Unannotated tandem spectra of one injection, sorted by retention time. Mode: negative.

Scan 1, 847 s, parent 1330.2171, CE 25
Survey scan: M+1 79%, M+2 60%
80.9911 | 786; 87.6543 | 827; 151.7170 | 994
158.4863 | 999; 207.6523 | 980; 248.0223 | 908

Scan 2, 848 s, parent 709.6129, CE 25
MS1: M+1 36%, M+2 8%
86.0172 | 617; 87.0084 | 999; 89.0233 | 817
326.4021 | 540; 421.7361 | 559

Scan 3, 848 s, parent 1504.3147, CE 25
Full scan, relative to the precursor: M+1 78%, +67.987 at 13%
81.3648 | 165; 89.0237 | 371; 89.5140 | 191
94.7232 | 173; 119.0347 | 265; 152.9365 | 160
514.7383 | 215; 648.6328 | 558; 755.6354 | 192
810.6785 | 999; 884.9573 | 218; 1493.9878 | 225

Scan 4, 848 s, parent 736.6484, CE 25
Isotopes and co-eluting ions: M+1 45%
89.0236 | 999; 112.9850 | 208; 346.3310 | 28
690.5739 | 65; 713.9805 | 26

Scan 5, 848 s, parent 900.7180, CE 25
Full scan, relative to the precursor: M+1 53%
87.0081 | 30; 89.0236 | 999; 112.9853 | 24
307.9445 | 23

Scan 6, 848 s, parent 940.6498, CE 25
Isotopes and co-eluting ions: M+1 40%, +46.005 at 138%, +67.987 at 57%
112.9850 | 162; 118.9659 | 511; 126.9044 | 194
128.0350 | 155; 128.9591 | 900; 142.9664 | 117
202.9875 | 439; 279.2342 | 405; 281.2508 | 268
307.2647 | 189; 393.3728 | 135; 848.6313 | 226
880.6863 | 237; 894.6403 | 999

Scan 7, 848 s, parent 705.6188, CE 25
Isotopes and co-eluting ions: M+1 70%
82.9534 | 210; 84.0084 | 999; 409.2704 | 192
493.3006 | 227

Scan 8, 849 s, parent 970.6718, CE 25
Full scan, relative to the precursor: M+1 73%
75.9113 | 57; 100.9329 | 170; 115.9201 | 999
127.9665 | 58; 158.9750 | 867; 217.8334 | 80

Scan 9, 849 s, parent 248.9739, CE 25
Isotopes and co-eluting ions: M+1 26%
112.9849 | 110; 248.9740 | 999

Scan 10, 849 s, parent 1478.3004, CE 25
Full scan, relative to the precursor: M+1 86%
89.0236 | 320; 90.0755 | 147; 101.0239 | 127
179.0554 | 155; 197.2266 | 132; 304.1628 | 124
316.0458 | 123; 648.6386 | 612; 810.6893 | 999
1041.3599 | 135

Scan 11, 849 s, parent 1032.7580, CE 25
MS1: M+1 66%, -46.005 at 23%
89.0235 | 649; 97.8745 | 165; 101.0236 | 568
113.0237 | 260; 119.0346 | 245; 179.0553 | 296
201.1510 | 168; 214.2670 | 184; 362.9265 | 173
379.9941 | 189; 552.7841 | 226; 986.7481 | 999

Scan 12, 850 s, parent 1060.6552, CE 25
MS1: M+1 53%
81.1156 | 85; 112.9850 | 999; 174.9557 | 152
301.9018 | 154; 330.0408 | 99; 452.4799 | 102
581.3192 | 107; 739.6432 | 107

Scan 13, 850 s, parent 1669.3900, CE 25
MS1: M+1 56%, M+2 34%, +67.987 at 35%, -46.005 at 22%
89.0236 | 493; 101.0237 | 363; 113.0237 | 181
119.0345 | 321; 143.0341 | 55; 149.0455 | 44
161.0447 | 55; 179.0561 | 146; 367.3597 | 44
648.6331 | 553; 649.6373 | 428; 810.6870 | 968
811.6896 | 999; 812.6988 | 48

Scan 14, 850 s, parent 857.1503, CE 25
85.0286 | 90; 89.0236 | 964; 101.0236 | 685
113.0237 | 374; 119.0343 | 677; 143.0344 | 106
161.0453 | 100; 179.0560 | 226; 367.3604 | 111
392.3918 | 134; 648.6327 | 999; 649.6359 | 527
810.6866 | 731; 811.6907 | 583

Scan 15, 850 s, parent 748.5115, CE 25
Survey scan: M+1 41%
126.9045 | 999; 162.8793 | 27; 688.5406 | 44

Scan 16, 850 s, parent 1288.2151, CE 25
175.0473 | 365; 187.0359 | 374; 217.8006 | 388
261.3123 | 398; 277.9668 | 377; 376.7334 | 361
454.3798 | 381; 620.6000 | 999; 730.6718 | 427
913.5992 | 457; 930.3657 | 374

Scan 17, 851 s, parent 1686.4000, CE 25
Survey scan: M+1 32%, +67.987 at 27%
78.9580 | 93; 168.0435 | 148; 190.9937 | 72
193.7286 | 63; 214.4413 | 67; 293.4376 | 67
342.9312 | 70; 353.9141 | 79; 782.8476 | 77
813.6859 | 819; 814.6965 | 999; 957.6601 | 81
1299.0969 | 75

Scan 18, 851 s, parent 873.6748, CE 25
78.9581 | 55; 168.0429 | 183; 365.3432 | 23
366.3470 | 22; 813.6882 | 999

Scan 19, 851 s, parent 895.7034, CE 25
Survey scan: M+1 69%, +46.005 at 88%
82.9534 | 375; 84.0082 | 999; 89.0239 | 290
101.0238 | 337; 118.9653 | 872; 142.9657 | 251
161.1653 | 185; 202.9880 | 740; 567.1243 | 203
648.6373 | 861; 810.6910 | 509; 816.4104 | 219

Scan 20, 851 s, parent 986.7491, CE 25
89.0236 | 429; 101.0236 | 334; 113.0238 | 219
118.9658 | 67; 119.0339 | 157; 143.0345 | 125
146.9610 | 363; 161.0452 | 150; 174.9559 | 999
179.0560 | 191; 662.6464 | 142; 824.7003 | 80
894.6420 | 56; 986.7573 | 391

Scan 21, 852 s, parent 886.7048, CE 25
75.0079 | 999; 128.9074 | 91; 168.0425 | 154
222.0103 | 85; 301.9037 | 188; 342.7533 | 81
500.1048 | 82; 559.1413 | 98; 625.1113 | 105
826.6894 | 698

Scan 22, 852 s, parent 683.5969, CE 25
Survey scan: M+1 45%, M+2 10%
131.9725 | 349; 149.1121 | 348; 160.0193 | 367
301.8985 | 894; 383.3605 | 454; 384.3574 | 999
427.4002 | 511

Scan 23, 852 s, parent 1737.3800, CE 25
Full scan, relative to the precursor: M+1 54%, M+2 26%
112.9850 | 999; 113.9889 | 25; 477.4659 | 21

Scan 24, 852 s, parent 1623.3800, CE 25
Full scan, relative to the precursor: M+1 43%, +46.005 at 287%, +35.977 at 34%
85.0287 | 123; 89.0237 | 862; 101.0237 | 745
113.0237 | 366; 119.0341 | 519; 143.0349 | 100
161.0447 | 113; 179.0562 | 226; 367.3622 | 90
392.3909 | 128; 648.6333 | 999; 649.6356 | 753
810.6872 | 944; 811.6892 | 987

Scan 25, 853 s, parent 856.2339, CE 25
85.0287 | 53; 87.0079 | 41; 89.0236 | 671
101.0237 | 461; 113.0238 | 272; 119.0343 | 418
131.0345 | 65; 143.0344 | 85; 161.0453 | 86
179.0563 | 190; 367.3601 | 79; 392.3914 | 83
648.6323 | 931; 810.6860 | 999

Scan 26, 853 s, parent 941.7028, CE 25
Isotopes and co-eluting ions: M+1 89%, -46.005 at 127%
107.0956 | 32; 112.9849 | 999; 118.9657 | 65
128.9591 | 149; 129.0552 | 62; 129.9758 | 76
202.9880 | 70; 301.9473 | 67; 305.2509 | 38
813.6960 | 70; 881.6884 | 55; 895.6509 | 140

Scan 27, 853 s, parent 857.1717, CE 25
89.0236 | 999; 101.0237 | 597; 113.0236 | 371
119.0345 | 644; 143.0343 | 142; 161.0453 | 168
179.0564 | 178; 263.2386 | 74; 367.3596 | 125
392.3936 | 117; 648.6331 | 724; 649.6360 | 678
810.6874 | 512; 811.6874 | 776

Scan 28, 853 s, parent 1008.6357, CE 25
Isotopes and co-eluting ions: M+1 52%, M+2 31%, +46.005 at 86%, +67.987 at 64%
112.9849 | 999; 118.9661 | 150; 202.9873 | 211
894.6328 | 588; 897.4809 | 113

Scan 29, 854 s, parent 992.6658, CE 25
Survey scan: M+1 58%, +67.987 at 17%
112.9849 | 999; 146.9606 | 22; 174.9556 | 105
180.9731 | 146; 301.9474 | 29; 832.6534 | 52

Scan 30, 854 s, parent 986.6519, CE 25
85.0286 | 97; 89.0236 | 999; 101.0237 | 749
113.0238 | 515; 119.0343 | 433; 131.0344 | 128
143.0348 | 246; 146.9607 | 300; 161.0454 | 287
174.9558 | 727; 179.0562 | 462; 662.6487 | 353
806.6938 | 152; 824.7051 | 225

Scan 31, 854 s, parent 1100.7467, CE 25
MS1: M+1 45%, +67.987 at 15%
86.0707 | 65; 112.9850 | 999; 145.9211 | 63
321.8858 | 63; 419.6847 | 65; 750.8646 | 72
986.7533 | 139

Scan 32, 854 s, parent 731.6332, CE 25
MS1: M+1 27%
78.9586 | 215; 82.9531 | 310; 84.0082 | 999
255.2343 | 344; 281.2511 | 276; 282.2534 | 190
301.9049 | 426; 646.6163 | 225

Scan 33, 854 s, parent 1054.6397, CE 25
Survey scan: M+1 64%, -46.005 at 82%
113.0239 | 102; 146.9604 | 135; 174.9561 | 999
210.9206 | 94; 217.8279 | 118; 245.8880 | 101
289.8445 | 104; 519.5737 | 87; 986.7539 | 242

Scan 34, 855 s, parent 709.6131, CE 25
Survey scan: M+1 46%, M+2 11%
103.8604 | 921; 192.1430 | 950; 220.9886 | 933
278.9997 | 932; 292.1206 | 879; 309.7799 | 839
383.7998 | 953; 465.0078 | 999; 555.4520 | 911

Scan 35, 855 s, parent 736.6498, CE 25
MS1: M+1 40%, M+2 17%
89.0236 | 999; 112.9848 | 23; 406.1880 | 22
584.8519 | 21

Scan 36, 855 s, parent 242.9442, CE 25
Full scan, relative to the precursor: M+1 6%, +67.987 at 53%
146.9608 | 261; 174.9559 | 999

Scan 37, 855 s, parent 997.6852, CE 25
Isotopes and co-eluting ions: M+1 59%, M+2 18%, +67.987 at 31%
106.0346 | 24; 112.9849 | 999; 180.9726 | 85
801.6865 | 99; 981.0286 | 28

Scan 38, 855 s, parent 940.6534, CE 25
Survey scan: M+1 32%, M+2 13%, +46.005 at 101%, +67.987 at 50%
112.9849 | 999; 118.9657 | 239; 126.9047 | 130
128.9590 | 440; 142.9657 | 136; 202.9879 | 152
236.1062 | 158; 279.2327 | 143; 301.9013 | 304
305.2497 | 654; 367.3604 | 152; 848.6201 | 143
880.6888 | 277; 894.6403 | 243

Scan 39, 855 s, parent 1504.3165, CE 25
110.1093 | 344; 156.0227 | 355; 165.9289 | 304
215.1237 | 505; 247.2617 | 346; 255.5921 | 333
257.8877 | 339; 345.3914 | 333; 596.2137 | 371
648.6310 | 504; 810.6871 | 999

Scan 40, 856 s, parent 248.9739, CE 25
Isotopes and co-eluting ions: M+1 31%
112.9850 | 633; 180.9125 | 20; 180.9727 | 17
248.9740 | 999

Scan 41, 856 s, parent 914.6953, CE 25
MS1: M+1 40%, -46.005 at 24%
77.0667 | 116; 96.9595 | 191; 102.9562 | 845
112.9850 | 267; 279.2347 | 556; 281.2493 | 999
301.9499 | 216; 337.3095 | 138; 365.3439 | 407
367.3602 | 223; 854.6635 | 624

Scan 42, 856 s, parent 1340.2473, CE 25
82.0627 | 218; 110.9972 | 211; 117.1069 | 238
123.0443 | 216; 347.9313 | 245; 535.8781 | 257
586.6713 | 257; 646.6176 | 999; 824.3081 | 250

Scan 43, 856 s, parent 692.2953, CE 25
235.2076 | 60; 261.2239 | 69; 349.3522 | 26
366.3764 | 40; 367.3606 | 53; 390.3750 | 21
392.3914 | 185; 408.3855 | 27; 410.0256 | 23
444.9358 | 21; 614.5925 | 47; 616.6061 | 57
646.6169 | 999

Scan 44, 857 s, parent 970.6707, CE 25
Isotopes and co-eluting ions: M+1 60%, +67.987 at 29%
75.9560 | 246; 112.9848 | 999; 114.9739 | 232
115.9197 | 974; 158.9752 | 482; 231.8553 | 245
623.4541 | 222

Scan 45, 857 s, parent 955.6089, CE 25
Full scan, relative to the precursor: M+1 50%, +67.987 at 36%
112.9850 | 932; 405.2477 | 351; 855.0046 | 434
909.6018 | 999

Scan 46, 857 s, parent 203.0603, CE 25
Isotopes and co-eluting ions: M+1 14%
114.9381 | 93; 118.9657 | 101; 156.9992 | 51
158.9971 | 48; 160.8919 | 47; 161.0129 | 999
175.0649 | 34; 203.0603 | 259

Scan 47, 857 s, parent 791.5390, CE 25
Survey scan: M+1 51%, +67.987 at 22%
87.9247 | 274; 103.9197 | 830; 159.9332 | 310
255.2327 | 316; 256.2360 | 268; 281.2512 | 314
509.3190 | 444; 612.4564 | 192; 710.5381 | 224
731.5485 | 218; 745.5357 | 592; 791.5437 | 999

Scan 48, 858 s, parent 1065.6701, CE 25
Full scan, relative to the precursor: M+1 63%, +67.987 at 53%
80.9090 | 36; 112.9849 | 999; 180.9730 | 95
181.9129 | 37; 248.9608 | 70; 271.2752 | 43
959.2198 | 56

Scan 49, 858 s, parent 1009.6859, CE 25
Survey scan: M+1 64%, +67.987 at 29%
112.9849 | 999; 180.9733 | 97; 253.2165 | 120
279.2343 | 33; 281.2500 | 265; 324.7696 | 25
449.3067 | 28; 813.6892 | 74

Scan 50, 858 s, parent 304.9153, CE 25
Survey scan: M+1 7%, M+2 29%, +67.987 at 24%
146.9609 | 151; 174.9559 | 999; 304.9159 | 44

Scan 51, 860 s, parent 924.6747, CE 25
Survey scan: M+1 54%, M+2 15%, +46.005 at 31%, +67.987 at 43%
112.9849 | 999; 183.8332 | 44; 305.2499 | 69
331.2664 | 115; 384.6600 | 53; 391.3607 | 313
492.0880 | 59; 573.3060 | 69; 864.6886 | 149
888.7752 | 52

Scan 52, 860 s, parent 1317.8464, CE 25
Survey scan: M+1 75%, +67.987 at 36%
77.0984 | 505; 112.9852 | 509; 270.8969 | 520
506.3794 | 633; 1203.8440 | 999

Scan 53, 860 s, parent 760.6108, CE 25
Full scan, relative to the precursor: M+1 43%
112.9849 | 999; 255.2341 | 37

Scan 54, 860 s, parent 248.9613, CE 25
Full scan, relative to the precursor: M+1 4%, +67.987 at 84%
112.9850 | 999; 180.9099 | 40; 180.9736 | 23

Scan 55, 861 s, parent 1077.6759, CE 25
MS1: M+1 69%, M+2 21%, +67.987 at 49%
112.9849 | 999; 180.9733 | 119; 248.9613 | 79
253.2187 | 39; 281.2496 | 69; 362.9901 | 31
785.5893 | 31

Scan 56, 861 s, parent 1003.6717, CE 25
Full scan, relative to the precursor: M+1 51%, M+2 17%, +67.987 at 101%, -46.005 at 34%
146.9608 | 319; 167.0980 | 40; 174.9559 | 999
322.6665 | 46; 424.6540 | 49; 739.1385 | 45
976.1339 | 44

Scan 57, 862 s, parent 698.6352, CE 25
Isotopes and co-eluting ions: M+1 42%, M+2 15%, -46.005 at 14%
114.8816 | 276; 359.1859 | 233; 408.3861 | 252
524.2319 | 273; 652.6276 | 999

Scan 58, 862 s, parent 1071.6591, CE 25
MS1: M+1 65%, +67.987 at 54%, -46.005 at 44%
146.9609 | 125; 174.9559 | 999; 242.9432 | 124
326.3958 | 44; 390.4092 | 59; 564.2258 | 43
628.9908 | 48; 737.5002 | 47; 771.4969 | 54

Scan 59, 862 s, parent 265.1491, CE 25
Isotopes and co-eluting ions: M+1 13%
78.0920 | 30; 96.9593 | 65; 112.9851 | 410
132.0303 | 31; 235.0539 | 27; 265.1487 | 999

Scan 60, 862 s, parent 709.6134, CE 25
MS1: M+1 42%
203.0102 | 487; 215.1249 | 999; 333.0133 | 538
373.7293 | 550

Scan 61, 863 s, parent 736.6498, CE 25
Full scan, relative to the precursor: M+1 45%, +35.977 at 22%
89.0235 | 999; 222.1501 | 107; 261.7942 | 94
353.8456 | 102

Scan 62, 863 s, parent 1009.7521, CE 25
112.9849 | 999; 180.9729 | 110; 253.2193 | 54
279.2350 | 46; 281.2495 | 174; 570.2834 | 23
813.6917 | 83; 1009.7499 | 47

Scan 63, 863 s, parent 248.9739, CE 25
112.9849 | 999; 180.9104 | 44; 248.9740 | 988

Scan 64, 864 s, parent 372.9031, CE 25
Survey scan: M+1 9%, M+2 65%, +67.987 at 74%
127.1602 | 64; 138.9044 | 58; 174.9559 | 999
304.9135 | 478

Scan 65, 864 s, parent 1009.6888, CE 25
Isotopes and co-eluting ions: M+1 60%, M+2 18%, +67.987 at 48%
112.9849 | 999; 180.9735 | 115; 207.8938 | 22
253.2187 | 78; 255.2334 | 25; 279.2341 | 94
281.2490 | 205; 813.6927 | 89

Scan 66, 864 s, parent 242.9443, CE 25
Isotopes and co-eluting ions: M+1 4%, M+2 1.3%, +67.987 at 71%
146.9608 | 264; 174.9559 | 999

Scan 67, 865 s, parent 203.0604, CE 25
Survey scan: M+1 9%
114.9382 | 88; 115.9203 | 32; 118.9657 | 87
156.9989 | 63; 158.8933 | 20; 158.9982 | 44
160.8928 | 50; 161.0130 | 999; 175.0645 | 23
203.0601 | 272

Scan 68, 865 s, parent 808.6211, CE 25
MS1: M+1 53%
100.9329 | 73; 115.9199 | 541; 117.9186 | 47
158.9751 | 502; 198.1292 | 45; 221.8837 | 49
301.9417 | 58; 305.2500 | 999; 371.3681 | 44
808.6281 | 102

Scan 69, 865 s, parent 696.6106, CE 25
79.9591 | 39; 158.1061 | 45; 175.8412 | 40
184.8722 | 36; 189.1425 | 46; 196.9131 | 42
313.1599 | 48; 341.8503 | 42; 391.3773 | 67
535.3100 | 47; 579.7253 | 46; 648.6385 | 65
649.6344 | 63; 650.6400 | 999

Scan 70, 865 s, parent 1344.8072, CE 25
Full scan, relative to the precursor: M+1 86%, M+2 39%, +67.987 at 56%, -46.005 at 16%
112.9842 | 999; 123.8350 | 400; 179.0565 | 479
1162.8400 | 571

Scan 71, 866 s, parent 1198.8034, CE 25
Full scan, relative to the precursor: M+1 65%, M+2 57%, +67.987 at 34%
89.0238 | 885; 112.9846 | 658; 143.0342 | 623
144.8603 | 415; 151.0455 | 480; 161.0456 | 651
168.9589 | 500; 171.8727 | 437; 179.0567 | 999
319.0152 | 539; 602.8862 | 500; 1162.8286 | 675
1198.7958 | 774

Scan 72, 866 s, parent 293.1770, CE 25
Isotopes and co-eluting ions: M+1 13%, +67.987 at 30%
89.0237 | 507; 151.1658 | 141; 156.8952 | 178
157.0118 | 578; 220.1479 | 269; 221.1560 | 845
236.1061 | 999; 293.1796 | 516

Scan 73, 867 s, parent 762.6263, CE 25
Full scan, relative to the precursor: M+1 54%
112.9849 | 999; 126.9041 | 46; 151.1669 | 25
153.1823 | 23; 179.0093 | 27; 253.2172 | 58
255.2337 | 52; 702.5405 | 44

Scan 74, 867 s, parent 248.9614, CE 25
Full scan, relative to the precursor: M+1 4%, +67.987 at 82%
112.9849 | 999; 180.9099 | 43; 180.9734 | 23

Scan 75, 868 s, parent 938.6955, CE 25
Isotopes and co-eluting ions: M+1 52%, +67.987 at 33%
112.9849 | 999; 311.9728 | 48; 747.1016 | 56
929.6698 | 56

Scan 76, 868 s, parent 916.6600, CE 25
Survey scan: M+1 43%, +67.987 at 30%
102.9562 | 242; 112.9850 | 999; 266.7968 | 88
488.4124 | 103; 692.7563 | 82

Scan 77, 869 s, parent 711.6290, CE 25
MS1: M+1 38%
158.0877 | 911; 220.2778 | 772; 375.3249 | 770
531.8417 | 999

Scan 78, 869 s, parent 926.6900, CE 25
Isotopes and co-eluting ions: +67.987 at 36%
80.0675 | 35; 112.9849 | 999; 113.1208 | 28
145.9694 | 29; 184.9923 | 37; 303.2328 | 52
391.3599 | 72; 480.7566 | 30; 574.3249 | 32
768.0870 | 30; 834.6618 | 35; 866.6946 | 56

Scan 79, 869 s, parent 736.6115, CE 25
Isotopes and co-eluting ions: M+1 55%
89.0239 | 109; 112.9849 | 999; 455.7244 | 36

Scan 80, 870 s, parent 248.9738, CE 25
112.9849 | 999; 180.9102 | 42; 180.9735 | 22
248.9740 | 997

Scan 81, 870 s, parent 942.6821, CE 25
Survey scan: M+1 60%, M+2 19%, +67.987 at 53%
112.9849 | 999; 120.0569 | 22; 126.9039 | 21
128.9591 | 32; 435.7190 | 21; 587.9682 | 22
814.6917 | 34

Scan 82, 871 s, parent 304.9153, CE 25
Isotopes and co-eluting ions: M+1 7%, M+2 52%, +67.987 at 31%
146.9609 | 163; 174.9559 | 999; 304.9164 | 35

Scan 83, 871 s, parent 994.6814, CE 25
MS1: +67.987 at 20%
112.9849 | 999; 119.1472 | 41; 164.9279 | 54
180.9734 | 95; 301.9038 | 87; 362.1190 | 54
382.2933 | 54; 409.8397 | 44

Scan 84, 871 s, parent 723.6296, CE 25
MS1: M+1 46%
162.8460 | 940; 464.5529 | 948; 512.6190 | 999
655.1014 | 960

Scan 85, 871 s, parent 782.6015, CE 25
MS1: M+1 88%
89.0237 | 137; 100.9331 | 150; 115.9200 | 999
144.8495 | 128; 158.9751 | 976; 281.2512 | 142
335.2975 | 312

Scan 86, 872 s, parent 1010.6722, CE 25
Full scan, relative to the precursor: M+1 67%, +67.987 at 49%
112.9850 | 999; 150.9359 | 44; 180.9734 | 123
217.8336 | 65; 242.2913 | 39; 279.2325 | 50
281.2500 | 94; 282.2526 | 52; 286.7259 | 52
443.1619 | 57; 689.9930 | 56; 701.1569 | 52

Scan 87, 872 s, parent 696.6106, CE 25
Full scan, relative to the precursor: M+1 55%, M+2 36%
158.2050 | 187; 499.1825 | 203; 650.6365 | 999

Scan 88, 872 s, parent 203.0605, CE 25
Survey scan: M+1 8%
114.9381 | 82; 118.9655 | 78; 156.9991 | 43
158.9971 | 46; 160.8923 | 33; 161.0129 | 999
175.0644 | 22; 203.0604 | 242

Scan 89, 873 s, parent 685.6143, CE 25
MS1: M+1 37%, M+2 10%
216.3569 | 947; 217.2430 | 948; 226.6774 | 884
327.2920 | 999

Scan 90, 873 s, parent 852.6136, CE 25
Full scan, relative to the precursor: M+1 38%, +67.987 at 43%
89.9619 | 79; 140.0119 | 105; 213.9961 | 140
214.0201 | 148; 255.2324 | 90; 281.2494 | 599
303.0508 | 94; 305.2502 | 751; 309.2813 | 682
337.3132 | 999; 365.3441 | 578; 367.3616 | 235
464.3117 | 127; 784.6271 | 716

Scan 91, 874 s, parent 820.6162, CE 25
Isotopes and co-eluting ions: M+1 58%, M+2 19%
115.9198 | 999; 119.9274 | 110; 158.9751 | 774
170.1034 | 113; 216.7981 | 210; 281.2480 | 158
560.2917 | 150; 577.4551 | 161

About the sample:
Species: Homo sapiens
Instrument: ABI Sciex 6600 TripleTOF
Preparation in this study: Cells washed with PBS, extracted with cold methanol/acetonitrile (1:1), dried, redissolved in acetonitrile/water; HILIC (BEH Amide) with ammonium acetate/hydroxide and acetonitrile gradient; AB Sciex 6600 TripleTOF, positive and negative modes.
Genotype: circLARP2 knockout
Strain: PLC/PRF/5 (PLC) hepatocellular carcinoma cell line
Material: Cultured cells
Sample: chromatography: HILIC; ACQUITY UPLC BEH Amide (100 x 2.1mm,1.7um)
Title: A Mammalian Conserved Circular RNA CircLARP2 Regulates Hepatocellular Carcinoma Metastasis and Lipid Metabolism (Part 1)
